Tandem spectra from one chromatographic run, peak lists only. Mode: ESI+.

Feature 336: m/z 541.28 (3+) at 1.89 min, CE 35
(736.55 1000)
(491.33 121)
(509.68 96)
(680.01 58)
(525.73 43)

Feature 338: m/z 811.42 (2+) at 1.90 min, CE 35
(736.76 1000)
(680.25 468)
(737.46 256)
(788.48 228)
(1165.45 169)
(680.98 144)
(722.79 137)
(666.19 128)
(1222.55 111)
(793.55 92)

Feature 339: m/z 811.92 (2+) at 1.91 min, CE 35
(737.42 1000)
(680.69 510)
(736.64 367)
(788.78 227)
(723.54 150)
(1166.49 146)
(681.36 128)
(679.96 118)
(1165.49 108)
(794.57 92)

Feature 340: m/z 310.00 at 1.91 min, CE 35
(282.04 1000)
(246.07 585)
(267.94 488)
(244.07 285)
(204.10 175)
(202.04 99)
(245.19 91)
(247.14 87)
(209.13 62)
(177.00 59)

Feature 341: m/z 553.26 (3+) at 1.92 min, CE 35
(690.31 1000)
(632.04 741)
(541.97 648)
(691.02 585)
(676.62 454)
(425.98 436)
(575.38 387)
(451.34 325)
(532.32 298)
(538.38 292)

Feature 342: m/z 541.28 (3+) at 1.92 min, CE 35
(736.56 1000)
(491.51 134)
(509.62 122)
(737.39 65)
(525.57 44)

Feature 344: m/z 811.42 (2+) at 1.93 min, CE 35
(736.83 1000)
(680.44 662)
(737.54 311)
(1165.49 171)
(788.46 140)
(722.98 139)
(666.32 135)
(1222.52 105)
(1066.50 72)
(1164.53 72)

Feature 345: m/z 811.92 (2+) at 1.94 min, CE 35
(737.54 1000)
(736.89 644)
(680.94 522)
(680.19 298)
(788.75 251)
(723.21 213)
(1166.54 166)
(666.18 143)
(1165.52 128)
(794.09 126)

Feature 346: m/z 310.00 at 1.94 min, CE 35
(282.01 1000)
(246.10 591)
(267.92 531)
(244.11 315)
(204.01 219)
(202.09 96)
(245.37 87)
(247.11 81)
(209.08 66)
(176.98 61)

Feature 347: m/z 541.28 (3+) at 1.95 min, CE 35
(736.27 1000)
(736.91 662)
(491.37 166)
(509.64 125)
(679.90 77)
(525.78 76)
(497.73 59)

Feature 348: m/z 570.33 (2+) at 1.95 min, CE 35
(541.34 1000)
(541.98 453)
(539.60 134)
(561.29 107)
(505.85 100)
(492.03 98)
(561.91 72)
(482.90 65)

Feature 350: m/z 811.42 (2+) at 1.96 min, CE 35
(736.68 1000)
(680.17 491)
(737.39 356)
(680.98 254)
(788.46 225)
(1165.51 207)
(722.80 186)
(666.30 161)
(1222.51 108)
(727.92 98)

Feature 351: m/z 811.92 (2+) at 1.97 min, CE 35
(737.47 1000)
(680.92 632)
(736.76 578)
(680.14 327)
(788.80 281)
(723.48 189)
(1166.48 178)
(1165.51 153)
(794.04 141)
(666.81 109)

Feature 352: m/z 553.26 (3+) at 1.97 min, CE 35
(690.45 1000)
(632.00 445)
(541.80 346)
(676.46 311)
(621.79 163)
(425.90 160)
(481.39 160)
(538.38 159)
(575.23 156)
(451.43 153)

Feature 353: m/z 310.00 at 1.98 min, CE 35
(282.05 1000)
(246.11 513)
(267.95 484)
(244.07 243)
(204.03 163)
(245.35 101)
(201.98 99)
(247.12 72)
(209.13 58)
(208.08 48)

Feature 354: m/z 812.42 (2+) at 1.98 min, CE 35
(737.93 1000)
(737.08 611)
(681.37 513)
(680.50 369)
(789.41 289)
(794.66 179)
(723.98 156)
(1166.51 148)
(1167.51 146)
(667.48 145)

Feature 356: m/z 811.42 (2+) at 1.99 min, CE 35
(736.77 1000)
(680.25 513)
(737.49 321)
(788.58 220)
(1165.51 184)
(680.99 161)
(666.25 131)
(722.83 130)
(793.73 123)
(1222.49 90)

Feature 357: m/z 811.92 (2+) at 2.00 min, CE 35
(737.45 1000)
(680.61 656)
(736.69 277)
(788.78 203)
(1166.58 122)
(723.08 120)
(1165.59 102)
(681.37 94)
(666.81 92)
(794.09 90)

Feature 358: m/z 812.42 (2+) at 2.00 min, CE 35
(737.97 1000)
(681.10 574)
(737.02 532)
(789.33 232)
(680.20 163)
(1166.56 137)
(794.42 120)
(723.88 117)
(1167.54 112)
(723.06 106)

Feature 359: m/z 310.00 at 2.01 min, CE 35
(281.99 1000)
(246.04 610)
(268.01 514)
(244.07 299)
(204.03 162)
(202.02 89)
(245.10 80)
(247.14 79)
(209.14 55)
(208.16 50)

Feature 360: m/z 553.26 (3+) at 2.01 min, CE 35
(690.50 1000)
(631.92 626)
(676.55 406)
(701.47 343)
(541.83 335)
(575.26 292)
(733.01 287)
(425.75 253)
(621.89 243)
(724.51 192)

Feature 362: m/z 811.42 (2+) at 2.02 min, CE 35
(736.75 1000)
(680.25 546)
(737.47 314)
(788.50 240)
(1165.51 182)
(680.97 153)
(722.87 111)
(666.17 93)
(1164.48 90)
(794.12 86)

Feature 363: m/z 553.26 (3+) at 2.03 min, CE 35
(690.46 1000)
(631.99 635)
(541.61 578)
(733.14 441)
(575.34 385)
(677.09 295)
(701.55 226)
(481.93 220)
(426.00 202)
(456.96 197)

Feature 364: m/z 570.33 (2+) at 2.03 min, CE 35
(541.51 1000)
(561.54 143)
(505.91 84)
(539.56 76)
(482.91 51)
(491.78 42)

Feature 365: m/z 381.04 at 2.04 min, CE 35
(312.95 1000)
(312.00 338)

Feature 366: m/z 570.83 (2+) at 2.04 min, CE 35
(541.52 1000)
(542.44 96)
(561.36 88)
(539.59 67)
(492.00 55)
(483.00 50)
(562.01 50)
(505.79 44)

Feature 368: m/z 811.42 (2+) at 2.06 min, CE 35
(736.76 1000)
(680.46 488)
(737.47 278)
(1165.55 160)
(788.23 145)
(666.49 139)
(722.74 135)
(793.64 115)
(789.11 99)
(1222.59 89)

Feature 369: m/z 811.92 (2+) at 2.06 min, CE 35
(737.10 1000)
(680.67 424)
(737.92 171)
(788.85 159)
(794.09 127)
(666.92 120)
(723.20 116)
(681.41 116)
(1166.52 113)
(1165.55 110)

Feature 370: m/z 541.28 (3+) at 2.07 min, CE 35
(736.55 1000)
(491.30 122)
(509.68 90)
(680.09 60)
(525.62 58)
(737.45 42)

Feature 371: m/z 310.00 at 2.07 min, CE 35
(281.98 1000)
(246.07 564)
(267.96 492)
(244.07 269)
(204.00 175)
(201.98 100)
(247.13 96)
(177.08 70)
(245.07 58)
(209.05 56)

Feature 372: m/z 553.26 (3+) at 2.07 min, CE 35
(690.50 1000)
(631.82 479)
(541.97 304)
(621.92 297)
(676.50 296)
(575.44 287)
(701.37 186)
(457.09 183)
(733.12 157)
(488.86 154)

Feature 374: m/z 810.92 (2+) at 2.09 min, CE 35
(736.53 1000)
(679.79 311)
(680.42 242)
(787.97 188)
(1164.51 182)
(666.01 176)
(722.65 136)
(1165.52 101)
(737.39 86)
(1221.61 79)

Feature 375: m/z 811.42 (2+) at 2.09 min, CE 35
(736.98 1000)
(680.13 734)
(736.36 648)
(788.13 229)
(666.16 213)
(722.68 203)
(1165.52 202)
(1164.53 193)
(680.92 138)
(793.24 108)

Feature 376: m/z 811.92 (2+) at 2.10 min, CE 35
(737.51 1000)
(736.80 554)
(680.95 521)
(680.15 284)
(788.78 203)
(1166.57 164)
(723.18 157)
(666.63 143)
(1165.55 112)
(794.45 86)

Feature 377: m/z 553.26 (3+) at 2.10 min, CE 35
(690.93 1000)
(690.21 929)
(632.11 867)
(575.56 790)
(621.70 763)
(541.63 735)
(676.43 730)
(733.38 657)
(425.89 523)
(481.13 483)

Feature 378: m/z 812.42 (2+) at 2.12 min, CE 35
(737.92 1000)
(737.04 768)
(680.54 446)
(681.41 410)
(789.30 264)
(667.10 163)
(1166.51 150)
(1167.57 125)
(794.28 124)
(723.06 116)

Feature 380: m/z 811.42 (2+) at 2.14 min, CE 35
(736.91 1000)
(680.19 426)
(722.87 190)
(788.44 172)
(1165.54 141)
(681.00 101)
(666.28 81)
(1222.46 74)
(737.96 69)
(1066.55 69)

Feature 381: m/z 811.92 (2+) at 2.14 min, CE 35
(737.47 1000)
(680.75 611)
(736.83 528)
(1166.48 170)
(666.99 159)
(723.40 140)
(788.81 132)
(1165.45 127)
(728.70 97)
(681.55 97)

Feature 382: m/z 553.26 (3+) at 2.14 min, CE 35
(690.24 1000)
(632.00 838)
(691.01 827)
(575.43 590)
(676.54 567)
(701.50 481)
(621.91 429)
(425.86 324)
(541.76 321)
(457.15 285)

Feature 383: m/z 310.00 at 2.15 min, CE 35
(282.02 1000)
(246.07 561)
(267.91 545)
(244.07 286)
(204.04 189)
(202.08 101)
(247.08 82)
(208.15 60)
(209.21 59)
(177.10 52)

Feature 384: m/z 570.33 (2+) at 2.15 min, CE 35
(541.52 1000)
(561.49 119)
(506.01 88)
(482.96 67)
(491.81 41)

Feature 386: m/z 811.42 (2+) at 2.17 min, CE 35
(736.77 1000)
(680.21 547)
(737.46 319)
(1165.43 204)
(788.46 198)
(666.16 183)
(722.79 155)
(680.99 136)
(1164.42 95)
(794.00 77)

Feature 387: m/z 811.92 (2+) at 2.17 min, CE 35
(737.27 1000)
(680.85 508)
(737.98 339)
(736.62 272)
(788.77 223)
(680.12 203)
(1166.49 201)
(666.99 154)
(1165.54 145)
(723.44 119)

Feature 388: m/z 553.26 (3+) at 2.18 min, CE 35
(632.00 1000)
(690.94 893)
(690.26 877)
(541.97 786)
(575.43 586)
(676.55 485)
(732.96 434)
(527.68 422)
(538.41 371)
(468.17 340)

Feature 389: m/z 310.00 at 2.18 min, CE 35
(281.98 1000)
(246.06 550)
(267.90 488)
(244.10 298)
(204.03 175)
(201.99 91)
(245.21 63)
(247.11 56)
(209.08 49)
(208.06 44)

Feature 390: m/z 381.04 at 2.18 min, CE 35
(312.98 1000)
(311.98 315)

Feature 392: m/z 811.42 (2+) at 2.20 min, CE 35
(736.63 1000)
(680.08 514)
(737.38 163)
(1164.50 150)
(722.61 140)
(788.53 133)
(680.95 125)
(1165.52 123)
(666.51 114)
(787.80 89)

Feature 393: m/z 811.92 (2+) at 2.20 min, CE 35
(737.45 1000)
(680.89 464)
(736.50 226)
(680.16 180)
(723.31 155)
(788.75 136)
(1166.48 112)
(1165.46 112)
(666.64 106)
(793.92 72)

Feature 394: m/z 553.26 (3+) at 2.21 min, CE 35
(690.46 1000)
(631.95 627)
(541.85 496)
(676.42 473)
(575.33 425)
(621.81 332)
(456.95 272)
(701.47 271)
(733.10 271)
(425.86 251)

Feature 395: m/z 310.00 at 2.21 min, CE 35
(282.02 1000)
(246.05 583)
(267.98 526)
(244.09 292)
(204.04 208)
(202.02 92)
(245.20 89)
(247.10 88)
(208.20 60)
(177.08 53)

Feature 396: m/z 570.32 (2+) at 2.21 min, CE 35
(541.49 1000)
(561.52 136)
(505.98 86)
(491.98 51)
(539.38 49)

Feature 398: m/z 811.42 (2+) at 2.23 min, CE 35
(736.91 1000)
(680.18 423)
(680.93 166)
(1165.47 156)
(666.17 149)
(793.55 118)
(722.70 117)
(788.38 113)
(1164.41 72)
(789.09 69)

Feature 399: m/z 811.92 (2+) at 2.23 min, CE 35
(737.13 1000)
(680.60 518)
(788.98 197)
(737.98 193)
(1166.52 170)
(666.64 126)
(681.38 114)
(723.61 109)
(1165.55 103)
(722.84 85)

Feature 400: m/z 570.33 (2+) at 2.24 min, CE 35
(541.53 1000)
(561.55 121)
(539.51 74)
(505.96 71)
(482.78 44)

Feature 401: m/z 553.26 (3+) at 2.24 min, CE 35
(690.33 1000)
(631.89 533)
(575.56 517)
(691.20 455)
(538.15 439)
(541.78 436)
(701.50 383)
(456.97 290)
(747.07 276)
(733.13 244)

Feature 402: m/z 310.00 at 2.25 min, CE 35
(281.99 1000)
(246.03 616)
(267.90 514)
(244.04 318)
(203.98 186)
(201.98 114)
(247.15 84)
(245.01 59)
(177.03 58)
(208.15 58)

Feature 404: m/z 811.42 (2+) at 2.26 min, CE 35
(736.87 1000)
(680.29 332)
(788.52 194)
(1165.59 161)
(722.90 151)
(666.54 118)
(1164.72 83)
(793.63 76)
(681.09 67)
(1222.48 59)

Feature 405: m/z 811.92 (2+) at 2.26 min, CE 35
(737.33 1000)
(680.81 313)
(680.19 175)
(788.82 162)
(794.11 127)
(666.93 113)
(1166.50 94)
(1165.54 88)
(736.25 80)
(681.56 64)

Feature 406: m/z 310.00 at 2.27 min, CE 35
(281.99 1000)
(245.96 673)
(267.98 477)
(243.99 279)
(204.12 192)
(202.06 81)
(247.16 76)
(209.17 67)
(208.12 53)
(177.15 49)

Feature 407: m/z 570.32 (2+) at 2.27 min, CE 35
(541.46 1000)
(539.60 66)
(561.33 61)
(491.98 56)
(561.93 53)
(505.77 51)
(483.01 42)

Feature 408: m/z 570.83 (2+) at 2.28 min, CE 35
(541.49 1000)
(542.31 153)
(561.54 131)
(505.98 78)
(539.53 68)
(491.97 52)
(483.00 44)

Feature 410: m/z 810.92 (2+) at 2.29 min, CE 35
(736.55 1000)
(680.46 279)
(679.76 278)
(1164.49 202)
(788.04 192)
(722.59 180)
(665.99 165)
(737.36 109)
(1165.54 108)
(1065.47 86)

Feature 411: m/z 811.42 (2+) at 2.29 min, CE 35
(736.81 1000)
(680.25 442)
(737.60 235)
(788.48 199)
(1165.49 174)
(666.22 158)
(680.96 122)
(722.76 121)
(1164.50 90)
(728.12 86)

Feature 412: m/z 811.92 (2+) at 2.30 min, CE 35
(737.44 1000)
(680.88 455)
(736.65 355)
(788.97 268)
(680.15 242)
(1166.58 158)
(723.46 138)
(1165.53 123)
(666.82 106)
(794.00 88)

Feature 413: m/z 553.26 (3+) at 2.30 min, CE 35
(690.41 1000)
(541.87 547)
(676.57 312)
(631.80 271)
(733.19 257)
(467.99 215)
(691.35 208)
(621.75 206)
(701.42 204)
(460.62 202)

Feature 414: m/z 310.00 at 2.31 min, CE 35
(281.95 1000)
(246.08 508)
(267.92 481)
(244.04 277)
(204.05 169)
(201.97 83)
(247.17 74)
(177.12 63)
(245.25 60)
(209.11 51)

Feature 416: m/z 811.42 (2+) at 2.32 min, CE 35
(736.72 1000)
(680.45 498)
(737.44 293)
(722.84 177)
(666.20 175)
(788.26 171)
(679.82 150)
(1165.55 145)
(1164.61 102)
(793.57 99)

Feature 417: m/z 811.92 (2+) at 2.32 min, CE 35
(737.29 1000)
(680.89 498)
(736.58 302)
(788.94 287)
(680.13 281)
(737.93 243)
(1166.49 161)
(723.55 150)
(1165.48 135)
(666.39 99)

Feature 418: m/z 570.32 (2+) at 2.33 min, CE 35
(541.50 1000)
(561.51 148)
(505.99 72)
(539.58 67)
(482.95 61)

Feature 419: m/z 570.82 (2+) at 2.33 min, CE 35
(541.52 1000)
(561.52 125)
(542.36 95)
(505.92 77)
(539.52 65)

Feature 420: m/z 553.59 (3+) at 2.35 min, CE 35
(690.50 1000)
(575.25 551)
(631.69 376)
(541.71 330)
(457.00 283)
(426.09 275)
(527.86 234)
(490.41 222)
(702.01 218)
(676.25 213)

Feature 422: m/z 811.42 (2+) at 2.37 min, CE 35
(737.07 1000)
(736.44 757)
(680.46 649)
(788.28 278)
(679.76 237)
(1165.47 229)
(722.76 204)
(666.17 203)
(1164.48 162)
(793.61 142)

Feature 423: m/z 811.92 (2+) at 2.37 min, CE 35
(737.32 1000)
(680.80 528)
(736.63 402)
(737.97 353)
(788.85 282)
(680.17 279)
(1166.50 211)
(723.62 186)
(666.98 174)
(794.15 158)

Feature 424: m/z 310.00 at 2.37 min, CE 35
(281.98 1000)
(246.07 545)
(267.94 468)
(244.07 276)
(204.05 203)
(202.07 85)
(247.14 84)
(209.17 66)
(177.07 59)
(244.99 47)

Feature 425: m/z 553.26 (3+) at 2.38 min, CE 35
(690.72 1000)
(533.01 433)
(669.35 353)
(466.23 350)
(724.41 322)
(691.37 312)
(621.84 308)
(733.93 286)
(457.25 284)
(472.34 279)

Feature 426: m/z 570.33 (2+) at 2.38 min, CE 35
(541.50 1000)
(561.54 145)
(483.07 54)
(505.74 45)
(539.38 40)

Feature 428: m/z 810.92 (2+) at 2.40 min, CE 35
(736.56 1000)
(679.97 574)
(1164.56 207)
(788.04 193)
(722.58 137)
(665.75 122)
(1065.46 108)
(1165.49 99)
(680.90 78)
(1221.67 65)

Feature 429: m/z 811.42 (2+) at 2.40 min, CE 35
(736.74 1000)
(680.25 537)
(737.48 313)
(1165.48 196)
(788.34 168)
(681.02 166)
(666.55 145)
(722.78 113)
(793.70 108)
(789.00 101)

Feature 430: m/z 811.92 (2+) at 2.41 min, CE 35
(737.41 1000)
(680.65 462)
(736.65 364)
(788.96 208)
(1166.52 170)
(723.54 147)
(681.43 142)
(1165.51 138)
(666.98 119)
(679.84 115)

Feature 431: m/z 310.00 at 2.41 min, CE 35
(281.99 1000)
(246.10 624)
(268.05 476)
(244.09 317)
(204.08 208)
(201.98 91)
(247.18 83)
(245.09 78)
(209.14 73)
(208.11 59)

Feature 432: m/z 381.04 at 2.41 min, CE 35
(313.03 1000)
(312.13 420)

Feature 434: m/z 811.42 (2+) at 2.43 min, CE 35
(736.75 1000)
(680.20 527)
(737.42 245)
(788.22 187)
(1165.53 162)
(666.21 141)
(722.74 138)
(680.99 135)
(1164.56 101)
(1066.48 86)

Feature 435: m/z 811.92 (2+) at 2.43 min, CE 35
(737.37 1000)
(680.75 474)
(736.68 333)
(789.02 276)
(680.04 249)
(738.12 218)
(723.19 188)
(681.42 142)
(1165.56 138)
(1166.57 136)

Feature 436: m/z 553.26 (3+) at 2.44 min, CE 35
(691.14 1000)
(631.66 808)
(575.31 667)
(690.18 641)
(451.37 576)
(541.98 552)
(632.40 549)
(533.71 490)
(676.36 467)
(733.15 428)

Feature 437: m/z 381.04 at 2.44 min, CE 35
(312.98 1000)
(312.00 319)

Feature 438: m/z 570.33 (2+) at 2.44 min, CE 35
(541.54 1000)
(561.50 140)
(542.37 96)
(539.59 74)
(483.01 53)
(491.89 50)
(506.49 42)

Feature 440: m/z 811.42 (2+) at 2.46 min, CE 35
(736.74 1000)
(680.36 607)
(737.46 234)
(1165.51 192)
(788.38 165)
(666.24 164)
(723.08 118)
(1066.40 88)
(1164.49 81)
(793.65 78)

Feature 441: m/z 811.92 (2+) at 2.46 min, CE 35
(737.50 1000)
(680.91 533)
(736.78 483)
(680.13 311)
(788.99 208)
(723.56 188)
(1166.59 169)
(794.00 104)
(1165.57 98)
(666.78 92)

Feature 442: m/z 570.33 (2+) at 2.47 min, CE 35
(541.53 1000)
(561.49 120)
(483.05 52)
(491.94 47)
(505.80 41)
(539.38 40)

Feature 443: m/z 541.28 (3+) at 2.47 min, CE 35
(736.52 1000)
(491.38 99)
(509.66 93)
(497.88 73)
(737.46 55)
(680.07 49)

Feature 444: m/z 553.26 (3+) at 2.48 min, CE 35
(690.52 1000)
(541.75 639)
(632.02 526)
(575.45 469)
(676.47 427)
(425.99 424)
(681.55 279)
(622.15 260)
(519.43 247)
(732.75 210)

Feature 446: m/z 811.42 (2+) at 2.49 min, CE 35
(737.06 1000)
(680.24 556)
(736.44 307)
(788.47 198)
(1165.58 185)
(722.80 174)
(680.98 161)
(793.59 135)
(666.78 134)
(1164.51 105)

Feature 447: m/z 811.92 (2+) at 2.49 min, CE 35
(737.15 1000)
(680.96 318)
(680.27 261)
(788.92 219)
(737.95 202)
(1166.51 134)
(723.46 120)
(666.96 99)
(1165.53 93)
(794.02 93)

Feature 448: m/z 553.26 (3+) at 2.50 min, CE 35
(690.26 1000)
(631.97 836)
(691.01 787)
(575.45 593)
(676.37 495)
(733.00 427)
(541.97 400)
(529.56 278)
(701.24 277)
(621.77 276)

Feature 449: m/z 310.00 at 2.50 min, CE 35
(282.01 1000)
(246.04 590)
(267.98 494)
(244.08 310)
(204.11 188)
(201.99 90)
(245.01 67)
(247.03 67)
(209.13 55)
(177.15 47)

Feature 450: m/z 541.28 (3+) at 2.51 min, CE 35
(736.51 1000)
(491.34 133)
(509.65 71)
(525.46 66)
(679.98 55)

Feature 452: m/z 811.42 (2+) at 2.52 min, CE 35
(736.91 1000)
(680.47 406)
(788.65 172)
(1165.51 170)
(679.87 139)
(666.25 111)
(722.81 91)
(793.53 86)
(1164.50 85)
(1066.47 70)

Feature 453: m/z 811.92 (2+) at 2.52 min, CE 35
(737.48 1000)
(736.84 532)
(680.90 434)
(680.09 322)
(788.97 219)
(666.67 182)
(1166.57 147)
(794.05 132)
(1165.54 120)
(723.58 107)

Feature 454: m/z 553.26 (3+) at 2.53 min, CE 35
(690.48 1000)
(631.79 344)
(542.10 330)
(701.47 321)
(632.39 283)
(621.85 263)
(733.06 260)
(691.43 251)
(541.45 237)
(575.26 215)

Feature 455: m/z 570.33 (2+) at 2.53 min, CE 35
(541.48 1000)
(561.27 87)
(491.98 58)
(482.95 49)
(561.92 48)
(539.32 47)

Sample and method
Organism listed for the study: Spinacia oleracea
MS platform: LTQ-FT (Thermo Fisher Scientific)
Sample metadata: tissue: leaf; cultivar: Kurohaminstarland; organism: Spinacia oleracea
Project: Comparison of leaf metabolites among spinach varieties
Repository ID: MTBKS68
